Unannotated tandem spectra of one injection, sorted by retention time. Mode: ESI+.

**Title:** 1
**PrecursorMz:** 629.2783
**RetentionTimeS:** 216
(89.0575 1)
(97.0648 1)
(101.0577 1)
(102.0723 1)
(133.0901 1)
(149.0218 1)
(193.0486 1)
(195.0499 1)
(333.2173 1)
(371.2225 1)
(454.8964 1)
(463.2571 3)
(464.2616 1)
(469.2788 1)
(501.5367 1)
(567.0021 1)
(592.6254 1)
(609.2939 2)
(626.3468 25)
(626.8492 13)
(627.3519 9)
(629.2786 100)

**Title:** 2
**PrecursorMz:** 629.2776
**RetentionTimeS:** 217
(133.0851 2)
(626.3525 100)
(626.7600 2)
(626.8537 76)
(627.3547 29)
(629.2791 65)

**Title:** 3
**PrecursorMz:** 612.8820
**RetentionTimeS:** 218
(87.0418 9)
(89.0582 64)
(102.0680 28)
(133.0857 100)
(166.0888 22)
(175.0985 9)
(177.1125 43)
(188.1058 16)
(191.0843 9)
(199.1254 18)
(210.1147 16)
(221.1363 41)
(232.1324 19)
(243.1530 20)
(283.1722 10)
(327.1967 12)
(397.2371 9)
(604.3633 9)
(609.8391 10)
(611.1995 11)
(611.3244 40)
(612.8873 24)

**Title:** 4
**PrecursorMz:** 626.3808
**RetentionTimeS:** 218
(80.0534 8)
(87.0418 15)
(89.0591 87)
(102.0669 16)
(113.0567 9)
(117.0907 8)
(124.0802 11)
(133.0852 100)
(146.0931 10)
(155.0977 23)
(177.1111 85)
(178.1159 10)
(199.1266 34)
(221.1382 42)
(243.1508 29)
(265.1655 21)
(309.1897 15)
(623.0294 94)
(623.3446 12)
(623.8719 27)
(624.0354 28)
(624.3731 28)

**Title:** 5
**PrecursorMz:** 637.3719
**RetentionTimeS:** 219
(80.0522 10)
(89.0584 91)
(113.0577 9)
(117.0879 10)
(133.0845 100)
(134.0895 10)
(155.0967 9)
(166.0871 23)
(177.1119 63)
(178.1170 10)
(188.1037 18)
(210.1182 10)
(219.1189 9)
(221.1369 32)
(232.1298 23)
(243.1519 9)
(254.1437 21)
(265.1615 19)
(633.8448 17)
(634.8881 19)
(635.3979 13)
(637.3721 17)

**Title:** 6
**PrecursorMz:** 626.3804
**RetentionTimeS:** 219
(87.0428 6)
(89.0580 60)
(102.0653 4)
(117.0884 6)
(133.0848 76)
(134.0861 7)
(146.0943 5)
(155.0983 12)
(177.1110 48)
(199.1251 18)
(221.1386 27)
(222.1375 6)
(243.1517 14)
(265.1654 9)
(309.1899 8)
(332.9533 6)
(541.0093 8)
(623.0312 100)
(623.8749 7)
(624.0320 22)
(624.3736 11)
(624.8777 5)

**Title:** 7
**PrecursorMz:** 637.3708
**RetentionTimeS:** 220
(79.0510 8)
(87.0419 16)
(89.0579 67)
(133.0864 100)
(144.0746 13)
(166.0901 30)
(177.1104 70)
(188.1016 26)
(208.1383 9)
(210.1152 26)
(221.1375 36)
(232.1262 25)
(254.1432 9)
(265.1425 8)
(265.1676 19)
(276.1551 16)
(353.2171 8)
(411.2454 8)
(633.7986 8)
(634.3364 12)
(634.8919 8)
(635.3926 18)

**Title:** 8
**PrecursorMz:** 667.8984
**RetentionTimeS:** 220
(89.0580 44)
(123.0774 7)
(133.0852 36)
(144.0771 16)
(149.0205 7)
(177.1116 29)
(193.0466 29)
(194.0535 10)
(210.1172 5)
(254.1393 8)
(265.1573 6)
(276.1632 5)
(298.1634 5)
(651.3240 15)
(656.9090 7)
(657.9028 7)
(659.3862 26)
(659.8818 15)
(660.3856 5)
(665.4134 19)
(665.9155 11)
(667.8962 100)

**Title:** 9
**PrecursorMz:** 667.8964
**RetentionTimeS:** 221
(87.0414 9)
(89.0581 80)
(117.0898 17)
(124.0836 9)
(131.0848 12)
(133.0645 9)
(133.0853 100)
(134.0881 10)
(146.0933 12)
(167.1067 12)
(177.1125 51)
(193.0480 14)
(221.1344 12)
(276.1556 11)
(309.1897 10)
(656.9105 14)
(657.4097 13)
(659.3969 15)
(659.8860 18)
(665.4205 25)
(665.9236 14)
(667.8981 95)

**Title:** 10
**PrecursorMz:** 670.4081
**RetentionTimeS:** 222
(87.0425 13)
(89.0585 74)
(102.0675 19)
(117.0920 7)
(124.0803 8)
(131.0838 8)
(133.0852 100)
(134.0904 7)
(146.0928 7)
(155.0980 20)
(177.1103 75)
(199.1254 24)
(200.1273 10)
(221.1376 48)
(243.1539 23)
(265.1667 18)
(287.1768 10)
(309.1957 10)
(667.3682 9)
(667.9012 47)
(668.4005 34)
(668.9011 19)

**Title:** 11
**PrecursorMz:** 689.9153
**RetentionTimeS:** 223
(80.0545 23)
(89.0585 76)
(133.0856 83)
(134.0863 18)
(141.0930 15)
(144.0775 34)
(149.0958 19)
(151.0764 19)
(155.0973 27)
(166.0901 15)
(169.0872 17)
(177.1099 69)
(193.0522 21)
(221.1334 31)
(243.1534 38)
(265.1638 20)
(678.9273 47)
(681.3944 32)
(681.9002 33)
(687.4296 45)
(687.9432 21)
(689.9202 100)

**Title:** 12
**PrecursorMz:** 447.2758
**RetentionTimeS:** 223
(80.0536 26)
(87.0418 15)
(89.0588 87)
(95.0687 12)
(102.0663 40)
(111.0728 19)
(117.0922 18)
(124.0823 37)
(133.0849 100)
(139.0769 10)
(146.0945 26)
(155.0973 28)
(161.1335 10)
(168.1044 26)
(177.0610 10)
(177.1134 92)
(178.1146 23)
(199.1261 26)
(221.1171 11)
(221.1410 20)
(409.7291 10)
(443.0805 11)

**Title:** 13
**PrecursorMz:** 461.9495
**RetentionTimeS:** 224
(80.0545 12)
(87.0433 4)
(89.0586 82)
(90.0621 5)
(102.0663 29)
(111.0779 5)
(124.0791 22)
(133.0855 100)
(134.0905 4)
(144.0779 9)
(146.0924 17)
(155.0996 18)
(164.1048 5)
(168.1055 9)
(177.1119 51)
(178.1131 7)
(199.1228 11)
(221.1380 10)
(243.1485 6)
(265.1646 4)
(353.2178 4)
(371.2284 5)

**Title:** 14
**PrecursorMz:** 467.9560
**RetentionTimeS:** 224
(80.0533 15)
(89.0586 100)
(102.0670 29)
(111.0713 9)
(124.0799 31)
(131.0715 6)
(133.0855 70)
(146.0919 11)
(155.0975 27)
(164.1019 16)
(166.0872 29)
(168.1099 11)
(175.0942 6)
(177.1109 55)
(186.1199 8)
(188.1038 12)
(210.1172 8)
(221.1351 19)
(243.1516 8)
(265.1661 12)
(316.8549 9)
(350.1973 7)

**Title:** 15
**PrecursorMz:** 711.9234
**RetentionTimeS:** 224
(89.0577 44)
(117.0686 16)
(124.0782 16)
(129.0704 14)
(132.0902 11)
(133.0839 28)
(139.0722 15)
(144.0775 14)
(167.1081 13)
(177.1038 12)
(221.1392 26)
(254.1356 14)
(571.3399 13)
(700.9372 32)
(701.4229 13)
(701.9512 12)
(703.4082 15)
(703.9021 13)
(704.4063 11)
(709.4412 60)
(709.9472 34)
(711.9240 100)

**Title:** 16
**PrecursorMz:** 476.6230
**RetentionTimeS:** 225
(80.0540 28)
(87.0420 15)
(89.0584 92)
(102.0661 31)
(103.0354 5)
(117.0909 5)
(124.0800 32)
(133.0844 100)
(142.0904 5)
(144.0765 10)
(146.0941 19)
(155.0986 32)
(166.0889 13)
(168.1056 5)
(175.0944 7)
(177.1119 71)
(188.1052 7)
(199.1242 13)
(210.1181 4)
(221.1373 19)
(243.1473 10)
(265.1667 5)

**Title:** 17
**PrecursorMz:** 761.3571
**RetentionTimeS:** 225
(79.0528 6)
(91.0548 4)
(121.0989 4)
(131.0835 4)
(159.0760 4)
(167.1039 6)
(181.1029 4)
(183.1199 4)
(193.0459 7)
(199.1518 4)
(202.1288 4)
(211.1327 4)
(219.1328 9)
(221.1167 4)
(317.1784 6)
(563.0981 4)
(595.3240 4)
(631.4049 6)
(634.2217 4)
(750.4636 4)
(752.7279 4)
(761.3577 100)

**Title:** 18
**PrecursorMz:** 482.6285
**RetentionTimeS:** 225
(80.0532 32)
(89.0584 98)
(102.0670 16)
(117.0906 9)
(124.0815 26)
(133.0851 100)
(144.0752 28)
(146.0925 30)
(155.0992 17)
(166.0928 28)
(168.0993 16)
(175.0974 7)
(177.1096 66)
(188.1031 23)
(190.1186 7)
(199.1245 21)
(210.1161 14)
(221.1368 20)
(233.0669 6)
(265.1635 7)
(283.1793 9)
(349.1801 10)

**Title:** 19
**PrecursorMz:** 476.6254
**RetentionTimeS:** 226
(80.0537 29)
(87.0429 8)
(89.0583 59)
(90.0616 6)
(102.0673 27)
(107.0675 7)
(124.0796 25)
(133.0854 100)
(142.0925 5)
(144.0764 7)
(146.0927 14)
(155.0974 29)
(164.1043 11)
(166.0935 7)
(168.1059 13)
(177.1121 48)
(178.1166 10)
(188.1028 10)
(199.1228 17)
(221.1384 23)
(222.1389 7)
(243.1524 6)

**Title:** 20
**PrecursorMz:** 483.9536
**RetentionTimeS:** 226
(80.0533 21)
(87.0424 15)
(89.0584 100)
(102.0690 33)
(111.0695 8)
(124.0786 23)
(133.0847 71)
(142.0923 8)
(144.0763 13)
(146.0934 41)
(155.0992 21)
(164.1064 10)
(166.0887 16)
(177.1131 53)
(188.1020 32)
(199.1195 8)
(210.1206 9)
(221.1387 24)
(254.1445 13)
(298.1669 7)
(481.2583 13)
(482.2606 14)

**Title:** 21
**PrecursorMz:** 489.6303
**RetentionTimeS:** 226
(80.0539 21)
(87.0437 13)
(89.0579 94)
(90.0635 6)
(102.0662 18)
(111.0695 12)
(124.0812 21)
(131.0650 8)
(133.0847 100)
(142.0939 6)
(144.0753 12)
(146.0952 13)
(155.0972 26)
(166.0883 15)
(175.0946 13)
(177.1117 57)
(188.1036 20)
(199.1249 10)
(210.1110 13)
(221.1411 18)
(232.1289 7)
(265.1663 12)

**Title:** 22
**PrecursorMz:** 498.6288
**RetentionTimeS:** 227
(80.0535 25)
(89.0578 100)
(90.0616 12)
(102.0668 13)
(122.0632 7)
(124.0813 25)
(133.0854 88)
(134.0875 13)
(144.0765 25)
(146.0939 15)
(155.0989 16)
(166.0908 14)
(168.1051 9)
(177.1115 54)
(178.1106 14)
(188.1043 21)
(199.1245 24)
(210.1135 14)
(221.1345 19)
(232.1273 7)
(243.1590 16)
(496.9341 13)

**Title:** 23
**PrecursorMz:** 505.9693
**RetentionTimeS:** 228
(80.0539 20)
(87.0424 17)
(89.0583 91)
(90.0617 6)
(102.0671 24)
(111.0727 7)
(117.0903 7)
(124.0806 28)
(133.0850 100)
(144.0771 8)
(146.0939 20)
(155.1002 26)
(166.0894 11)
(168.1046 8)
(175.0972 6)
(177.1115 48)
(178.1157 5)
(188.1040 18)
(199.1248 21)
(210.1150 7)
(221.1377 18)
(232.1328 7)

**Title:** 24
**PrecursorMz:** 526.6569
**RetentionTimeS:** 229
(87.0416 13)
(89.0585 100)
(90.0622 9)
(102.0679 19)
(124.0818 13)
(133.0847 99)
(134.0879 14)
(144.0778 11)
(146.0919 24)
(155.0977 35)
(166.0918 20)
(167.0916 10)
(168.1035 11)
(177.1097 79)
(188.1024 24)
(199.1254 26)
(210.1152 19)
(221.1398 9)
(232.1281 8)
(254.1406 11)
(265.1625 21)
(524.2914 8)

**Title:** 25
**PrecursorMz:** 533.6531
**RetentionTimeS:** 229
(87.0420 17)
(89.0580 100)
(102.0667 23)
(107.0703 29)
(124.0800 27)
(133.0845 93)
(144.0763 84)
(155.0986 25)
(165.9529 14)
(166.0895 57)
(177.1124 76)
(188.1030 21)
(199.0914 14)
(199.1266 19)
(210.1126 21)
(221.1359 52)
(232.1284 28)
(235.7927 23)
(254.1430 41)
(265.1635 13)
(276.1536 27)
(432.5284 14)

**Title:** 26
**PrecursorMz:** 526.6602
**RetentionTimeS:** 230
(80.0538 25)
(89.0589 100)
(102.0666 31)
(103.0358 10)
(117.0896 9)
(124.0792 28)
(133.0845 57)
(144.0736 10)
(146.0907 18)
(166.0883 43)
(167.0923 9)
(175.0974 14)
(177.1125 74)
(188.1015 32)
(199.1237 24)
(221.1384 46)
(232.1337 17)
(265.1693 11)
(314.8646 9)
(353.2136 9)
(398.2441 10)
(523.6055 9)

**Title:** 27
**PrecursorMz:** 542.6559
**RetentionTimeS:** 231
(80.0531 7)
(87.0427 11)
(89.0594 57)
(102.0697 8)
(129.0679 6)
(133.0856 100)
(144.0740 11)
(146.0904 8)
(155.1000 7)
(164.1045 7)
(166.0883 20)
(168.1062 11)
(177.1146 46)
(188.0986 23)
(199.1239 16)
(210.1167 22)
(221.1357 23)
(232.1285 12)
(235.0903 8)
(265.1669 9)
(320.1769 8)
(540.9654 12)

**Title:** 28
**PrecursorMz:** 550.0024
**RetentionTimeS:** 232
(80.0534 11)
(87.0422 10)
(89.0584 88)
(102.0677 28)
(124.0792 14)
(131.0678 15)
(133.0852 87)
(146.0927 12)
(155.0977 37)
(164.1047 6)
(166.0887 10)
(168.1077 9)
(177.1111 100)
(188.1044 12)
(199.1244 26)
(219.1205 8)
(221.1387 42)
(243.1517 5)
(263.1465 5)
(265.1640 9)
(283.1740 9)
(309.1910 5)

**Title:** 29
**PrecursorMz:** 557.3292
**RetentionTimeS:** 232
(87.0431 21)
(89.0578 100)
(102.0664 16)
(124.0793 14)
(133.0854 82)
(134.0882 15)
(144.0789 20)
(146.0952 19)
(155.0978 46)
(177.1119 55)
(188.1032 41)
(199.1231 20)
(204.7755 14)
(210.1164 24)
(221.1389 26)
(232.1354 14)
(233.7904 14)
(243.1292 13)
(265.1602 22)
(287.1797 11)
(309.1889 18)
(555.3044 23)

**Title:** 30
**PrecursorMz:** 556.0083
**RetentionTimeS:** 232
(87.0471 13)
(89.0593 57)
(102.0641 12)
(111.0740 10)
(117.0877 13)
(124.0804 31)
(133.0849 100)
(144.0737 11)
(155.1001 25)
(164.1060 15)
(166.0903 19)
(168.1072 18)
(177.1124 70)
(188.1043 19)
(199.1228 35)
(210.1128 20)
(221.1400 42)
(228.8092 9)
(232.1272 29)
(243.1481 11)
(265.1623 14)
(549.9834 10)

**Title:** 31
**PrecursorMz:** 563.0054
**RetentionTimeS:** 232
(89.0581 58)
(117.0900 12)
(124.0805 22)
(133.0844 100)
(144.0763 33)
(155.0963 11)
(166.0894 28)
(177.1152 63)
(188.1029 21)
(189.1079 12)
(190.7686 13)
(203.1253 11)
(221.1369 26)
(232.1271 13)
(235.7876 14)
(254.1440 13)
(263.1273 12)
(265.1664 10)
(276.1554 9)
(298.1647 13)
(321.1924 9)
(324.1896 11)

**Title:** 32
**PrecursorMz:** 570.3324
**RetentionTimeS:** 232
(86.0956 25)
(89.0576 100)
(117.0900 69)
(131.0841 22)
(133.0854 100)
(144.0783 36)
(146.0947 29)
(155.0931 25)
(166.0918 62)
(177.1139 86)
(188.1015 35)
(189.0825 24)
(210.1167 71)
(217.1091 22)
(232.1291 33)
(276.1573 43)
(298.1671 33)
(510.8525 23)
(563.3418 23)
(564.6599 27)
(564.9857 23)
(570.3295 92)

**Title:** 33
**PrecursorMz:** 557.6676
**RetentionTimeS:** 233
(80.0531 39)
(89.0584 100)
(91.0741 16)
(124.0809 70)
(125.0856 15)
(133.0838 82)
(134.0848 18)
(144.0719 21)
(146.0929 26)
(155.0982 35)
(177.1090 65)
(186.1118 19)
(188.1033 16)
(199.1246 27)
(210.1204 16)
(221.1360 36)
(232.1331 31)
(265.1677 19)
(287.1747 30)
(298.1700 18)
(331.1997 21)
(397.2448 14)

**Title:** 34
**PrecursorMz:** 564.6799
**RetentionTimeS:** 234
(80.0536 9)
(87.0427 22)
(89.0591 100)
(102.0666 36)
(117.0892 9)
(124.0805 26)
(133.0846 78)
(134.0878 10)
(146.0934 17)
(155.0961 39)
(168.1071 9)
(175.0978 8)
(177.1113 67)
(188.1010 10)
(190.1205 9)
(199.1268 14)
(221.1391 62)
(232.1264 9)
(243.1507 8)
(254.1440 11)
(265.1646 11)
(276.1587 8)

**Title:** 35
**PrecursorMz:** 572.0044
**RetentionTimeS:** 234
(80.0539 27)
(89.0583 79)
(102.0672 16)
(124.0806 23)
(133.0844 100)
(144.0771 14)
(146.0955 15)
(155.0993 18)
(166.0895 30)
(177.1137 60)
(188.1029 15)
(199.1302 14)
(207.1197 13)
(210.1171 12)
(210.1298 12)
(221.1283 11)
(232.1289 33)
(243.1524 16)
(265.1700 13)
(309.1956 12)
(569.2505 11)
(569.9860 14)

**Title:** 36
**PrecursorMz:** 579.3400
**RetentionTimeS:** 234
(80.0530 16)
(89.0581 55)
(102.0674 25)
(117.0892 11)
(124.0829 27)
(131.0686 11)
(133.0853 100)
(134.0864 9)
(144.0750 11)
(146.0911 11)
(155.0999 25)
(166.0890 10)
(168.1080 12)
(177.1127 51)
(188.1017 13)
(199.1247 18)
(221.1383 33)
(222.1391 6)
(235.7966 7)
(236.1501 9)
(243.1559 9)
(265.1666 9)

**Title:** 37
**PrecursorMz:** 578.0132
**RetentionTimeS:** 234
(80.0529 8)
(87.0422 24)
(89.0579 85)
(102.0658 22)
(124.0811 20)
(133.0847 100)
(144.0760 8)
(146.0937 21)
(155.0992 22)
(166.0882 9)
(168.1056 14)
(177.1128 67)
(188.1027 7)
(199.1221 8)
(221.1397 28)
(243.1556 15)
(256.8232 6)
(265.1617 14)
(276.1526 7)
(280.1815 6)
(295.6895 6)
(298.1701 7)

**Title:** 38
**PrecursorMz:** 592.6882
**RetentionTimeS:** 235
(87.0412 6)
(89.0580 58)
(102.0657 23)
(117.0895 6)
(133.0844 100)
(144.0751 8)
(146.0933 26)
(168.1065 8)
(175.0961 14)
(177.1128 47)
(178.1168 8)
(188.1020 10)
(191.7690 8)
(199.1251 15)
(221.1350 11)
(232.1257 9)
(243.1471 9)
(276.1573 8)
(320.1736 10)
(327.9577 8)
(343.1583 7)
(536.0143 7)

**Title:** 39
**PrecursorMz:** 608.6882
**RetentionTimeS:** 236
(89.0585 51)
(124.0801 15)
(133.0839 100)
(134.1037 10)
(155.1007 21)
(166.0914 17)
(168.1130 21)
(177.1107 27)
(188.1063 14)
(199.1296 12)
(210.1174 19)
(221.1392 29)
(232.1301 30)
(234.1415 9)
(235.7970 11)
(243.1509 10)
(265.1644 30)
(276.1609 9)
(283.1765 12)
(303.1647 18)
(415.1126 9)
(605.9967 11)

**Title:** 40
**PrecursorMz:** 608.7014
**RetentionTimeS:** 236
(80.0534 10)
(87.0437 22)
(89.0581 100)
(102.0665 34)
(117.0927 9)
(124.0791 17)
(125.0583 9)
(131.0661 14)
(133.0852 68)
(146.0926 19)
(155.0998 41)
(166.0909 9)
(168.1075 26)
(175.0987 9)
(177.1121 66)
(188.1022 18)
(199.1224 29)
(210.1145 12)
(221.1374 23)
(235.7961 10)
(243.1520 9)
(265.1501 13)

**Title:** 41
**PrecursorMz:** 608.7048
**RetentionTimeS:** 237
(80.0543 25)
(87.0458 35)
(89.0578 58)
(102.0682 26)
(111.0720 17)
(117.0935 13)
(124.0792 18)
(133.0868 100)
(146.0930 18)
(155.1000 80)
(168.1077 14)
(177.1095 98)
(199.1233 49)
(221.1396 68)
(222.1460 16)
(239.1507 14)
(241.1270 12)
(243.1577 20)
(265.1576 13)
(309.1860 12)
(414.2357 15)
(605.9973 18)

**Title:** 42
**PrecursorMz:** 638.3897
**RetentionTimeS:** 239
(80.0523 34)
(83.0490 19)
(89.0577 61)
(117.0913 27)
(124.0778 15)
(131.0873 13)
(133.0854 100)
(146.0898 22)
(155.1004 15)
(175.0977 9)
(177.1120 48)
(199.1264 42)
(210.1137 23)
(221.1364 36)
(309.1933 23)
(337.8688 10)
(354.0978 12)
(359.1834 12)
(439.2625 12)
(600.8162 10)
(635.3426 14)
(636.6752 12)

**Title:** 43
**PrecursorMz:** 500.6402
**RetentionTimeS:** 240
(80.0534 12)
(89.0580 97)
(102.0678 38)
(113.0184 13)
(124.0834 58)
(133.0841 100)
(134.0891 14)
(144.0765 19)
(146.0920 19)
(155.1009 65)
(159.1006 11)
(177.1114 43)
(193.0505 17)
(209.1354 14)
(210.1135 28)
(221.1372 38)
(243.1463 11)
(295.1619 11)
(361.1901 15)
(363.1587 14)
(404.1292 13)
(453.6695 12)

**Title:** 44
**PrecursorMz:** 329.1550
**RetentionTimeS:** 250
(83.0843 8)
(85.0622 8)
(128.0611 9)
(151.1114 6)
(161.0782 12)
(172.9538 8)
(174.0721 7)
(181.0462 7)
(196.0983 10)
(208.0058 6)
(211.1392 12)
(213.7695 8)
(217.0716 5)
(227.2128 8)
(245.9003 10)
(259.0923 7)
(269.1083 7)
(283.1561 6)
(286.9193 5)
(288.1112 8)
(311.0492 8)
(329.1542 100)

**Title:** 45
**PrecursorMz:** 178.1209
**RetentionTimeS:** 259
(91.0524 16)
(119.0513 17)
(120.0530 8)
(133.1020 5)
(164.0946 9)
(172.9529 5)
(178.1215 100)

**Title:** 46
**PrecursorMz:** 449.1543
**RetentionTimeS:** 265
(119.0818 6)
(158.0258 6)
(187.1093 6)
(213.9836 4)
(236.0711 100)
(237.0783 12)
(238.0651 8)
(243.0827 6)
(252.0348 5)
(254.0815 14)
(256.0709 5)
(265.0828 5)
(288.0918 7)
(297.1242 5)
(335.0609 5)
(341.0879 6)
(349.1031 5)
(363.1141 5)
(391.2042 9)
(437.0515 5)
(442.1329 4)
(447.2005 4)

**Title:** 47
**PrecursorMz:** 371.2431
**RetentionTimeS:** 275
(107.0843 7)
(109.1040 11)
(123.0765 7)
(131.0791 10)
(135.1176 8)
(136.1267 8)
(177.1304 20)
(232.9301 7)
(237.1465 14)
(245.9415 7)
(251.9261 7)
(253.1766 7)
(303.1121 7)
(305.1249 10)
(306.9902 10)
(326.0147 11)
(348.0063 9)
(349.0742 8)
(349.1870 13)
(358.0070 11)
(369.1858 7)
(371.2404 100)

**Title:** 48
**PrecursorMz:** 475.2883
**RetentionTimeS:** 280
(149.0993 10)
(167.0235 6)
(173.0768 7)
(175.1327 6)
(191.0664 6)
(207.0627 5)
(215.1327 7)
(217.1098 6)
(237.0713 25)
(243.0440 7)
(277.0213 6)
(277.1785 6)
(281.0977 6)
(315.0143 12)
(367.1859 6)
(413.1754 6)
(417.2074 6)
(429.2735 12)
(429.3039 8)
(473.2815 13)
(473.4142 8)
(475.2891 100)

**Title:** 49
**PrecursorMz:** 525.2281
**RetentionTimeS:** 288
(118.0679 69)
(124.0771 58)
(135.0985 52)
(177.1134 48)
(203.1463 100)
(221.1571 54)
(252.2167 46)
(268.9191 83)
(285.0019 52)
(285.1472 73)
(307.0802 52)
(345.1652 44)
(354.2255 56)
(378.7404 56)
(391.4700 44)
(407.1945 46)
(433.1516 79)
(465.2195 87)
(467.2094 60)
(479.5260 69)
(483.1155 58)
(515.2065 52)

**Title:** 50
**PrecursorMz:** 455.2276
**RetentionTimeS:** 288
(95.0838 12)
(133.0848 12)
(140.0705 11)
(193.1025 9)
(195.0968 10)
(217.1065 9)
(218.9109 10)
(314.1666 9)
(317.9660 8)
(319.2291 8)
(335.1743 10)
(353.1736 12)
(383.2165 10)
(395.2036 9)
(395.2477 8)
(408.1330 9)
(409.3432 8)
(427.0894 8)
(453.1721 13)
(453.2000 13)
(453.2432 16)
(455.2261 100)

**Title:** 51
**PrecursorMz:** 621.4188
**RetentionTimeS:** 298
(243.9406 13)
(245.9368 17)
(246.9223 16)
(247.9315 10)
(267.9433 9)
(269.9359 11)
(274.9324 10)
(287.9462 12)
(329.9596 12)
(331.9546 18)
(333.9508 10)
(349.9648 10)
(351.9612 14)
(393.9693 23)
(413.9799 13)
(415.9711 15)
(455.9879 13)
(475.9959 20)
(477.9922 24)
(540.0048 50)
(558.0146 19)
(621.4183 100)

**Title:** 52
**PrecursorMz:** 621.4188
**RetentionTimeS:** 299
(243.9406 12)
(245.9371 18)
(246.9246 9)
(247.9322 12)
(267.9406 6)
(269.9363 10)
(287.9458 6)
(290.9296 10)
(311.9465 9)
(321.1487 6)
(331.9517 15)
(351.9588 8)
(352.9435 7)
(393.9732 12)
(413.9725 10)
(415.9690 7)
(455.9874 7)
(475.9944 10)
(477.9866 14)
(540.0049 45)
(558.0181 15)
(621.4180 100)

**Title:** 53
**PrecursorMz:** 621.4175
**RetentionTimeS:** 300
(245.9368 31)
(246.9211 18)
(247.9354 16)
(267.9420 15)
(269.9338 11)
(274.9316 10)
(287.9461 16)
(289.9424 19)
(290.9308 13)
(321.1476 11)
(329.9585 11)
(331.9555 17)
(351.9578 13)
(393.9698 28)
(413.9741 18)
(415.9723 17)
(455.9887 17)
(475.9938 21)
(477.9897 26)
(540.0107 56)
(558.0121 18)
(621.4184 100)

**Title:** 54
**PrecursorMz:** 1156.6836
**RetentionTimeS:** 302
(184.1679 13)
(212.1609 8)
(214.0832 12)
(256.1305 10)
(274.1323 8)
(338.2055 11)
(345.1744 9)
(425.2414 19)
(443.2477 27)
(538.2801 7)
(538.3325 16)
(539.3276 8)
(541.3104 8)
(556.3322 8)
(601.3613 23)
(669.4132 20)
(670.4460 7)
(752.4736 9)
(945.5405 21)
(946.5261 9)
(1138.6869 8)
(1156.6913 100)

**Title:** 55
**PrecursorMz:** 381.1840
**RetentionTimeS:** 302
(84.0384 68)
(136.1196 39)
(151.1504 54)
(177.0933 41)
(179.1380 36)
(193.0548 34)
(197.0721 36)
(201.1291 36)
(202.1339 43)
(212.9059 48)
(233.9805 54)
(242.9444 80)
(261.1404 75)
(287.2731 37)
(312.9506 52)
(320.1489 29)
(321.1630 100)
(321.2068 32)
(322.1700 77)
(343.1308 32)
(356.9555 37)
(379.2251 37)

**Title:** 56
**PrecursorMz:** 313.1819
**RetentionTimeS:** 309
(85.0987 23)
(105.0460 26)
(133.1021 60)
(135.1205 27)
(141.0914 22)
(141.1293 31)
(153.0156 24)
(159.0073 22)
(185.0268 33)
(191.1439 41)
(237.1779 15)
(239.1645 14)
(295.1586 15)
(295.2282 32)
(296.1749 18)
(307.2239 17)
(311.1763 24)
(313.1852 100)

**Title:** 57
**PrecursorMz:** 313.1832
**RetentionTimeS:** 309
(85.1014 19)
(91.0528 40)
(92.0623 21)
(98.9834 16)
(105.0433 22)
(107.0826 13)
(113.0630 14)
(117.0710 15)
(128.9185 12)
(134.0177 12)
(135.1149 15)
(149.0946 18)
(171.0052 20)
(176.1537 12)
(177.0252 14)
(191.1495 27)
(213.0492 16)
(239.1631 12)
(269.0374 26)
(295.2257 13)
(311.2237 14)
(313.1856 100)

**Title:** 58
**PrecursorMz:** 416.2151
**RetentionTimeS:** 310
(83.0478 2)
(107.0845 3)
(119.0842 100)
(120.0881 11)
(121.0980 2)
(133.0637 3)
(135.0806 21)
(147.0648 4)
(281.1421 2)
(282.1375 2)
(416.2208 5)

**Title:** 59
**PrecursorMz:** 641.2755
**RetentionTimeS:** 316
(83.0475 6)
(146.0900 5)
(157.1034 5)
(199.1488 13)
(257.1834 6)
(258.1939 5)
(260.1634 7)
(331.1967 5)
(339.1872 5)
(341.1808 8)
(347.8403 5)
(459.2403 5)
(461.2130 9)
(519.2577 7)
(521.2418 13)
(522.2297 5)
(579.2809 8)
(581.2567 18)
(582.2751 8)
(639.2348 10)
(639.2971 52)
(641.2766 100)

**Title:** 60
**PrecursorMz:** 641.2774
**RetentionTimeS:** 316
(101.0598 7)
(131.0870 8)
(143.0825 9)
(159.1254 10)
(169.0972 9)
(170.1055 7)
(179.1283 7)
(197.1144 7)
(199.1456 33)
(259.1615 9)
(331.1935 8)
(399.2105 17)
(445.2974 9)
(459.2401 11)
(461.2336 10)
(491.2791 9)
(521.2332 20)
(579.2792 29)
(581.2636 30)
(582.2625 11)
(639.2986 90)
(641.2828 100)

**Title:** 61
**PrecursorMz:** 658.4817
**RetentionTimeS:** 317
(89.0565 8)
(101.0960 8)
(117.0909 100)
(118.0945 9)
(133.0861 4)
(133.1027 4)
(155.0981 5)
(162.9965 5)
(175.1311 54)
(176.1371 8)
(233.1739 38)
(244.1171 5)
(291.2115 6)
(292.2259 5)
(330.2145 5)
(343.1281 7)
(407.2916 13)
(465.3554 7)
(477.3023 4)
(655.2757 10)
(656.3380 5)
(658.4748 21)

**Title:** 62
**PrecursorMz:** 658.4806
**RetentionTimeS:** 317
(99.0806 10)
(101.0940 9)
(115.0730 12)
(117.0902 100)
(118.0946 9)
(135.0984 11)
(137.0978 7)
(160.1342 7)
(175.1320 65)
(188.0998 7)
(223.1361 9)
(233.1761 66)
(234.1748 10)
(251.1810 7)
(291.2115 29)
(343.1299 8)
(357.1457 11)
(407.2962 13)
(519.3613 7)
(595.3267 11)
(655.3373 12)
(658.4846 17)

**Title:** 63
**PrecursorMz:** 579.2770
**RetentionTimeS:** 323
(82.0783 8)
(117.0913 9)
(133.0890 11)
(133.1056 11)
(146.0918 8)
(149.0954 8)
(149.1316 6)
(155.0769 7)
(201.1639 6)
(211.1545 6)
(257.1921 8)
(259.1146 8)
(322.2442 6)
(331.1869 6)
(369.2219 7)
(393.4697 7)
(399.2242 14)
(403.2280 8)
(459.2352 12)
(460.2452 13)
(519.2605 16)
(579.2824 100)

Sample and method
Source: Homo sapiens
Mass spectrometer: maXis
Study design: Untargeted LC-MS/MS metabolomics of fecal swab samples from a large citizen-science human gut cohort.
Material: feces
Extract: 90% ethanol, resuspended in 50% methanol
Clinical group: healthy
Project: AmericanGut3K dataset
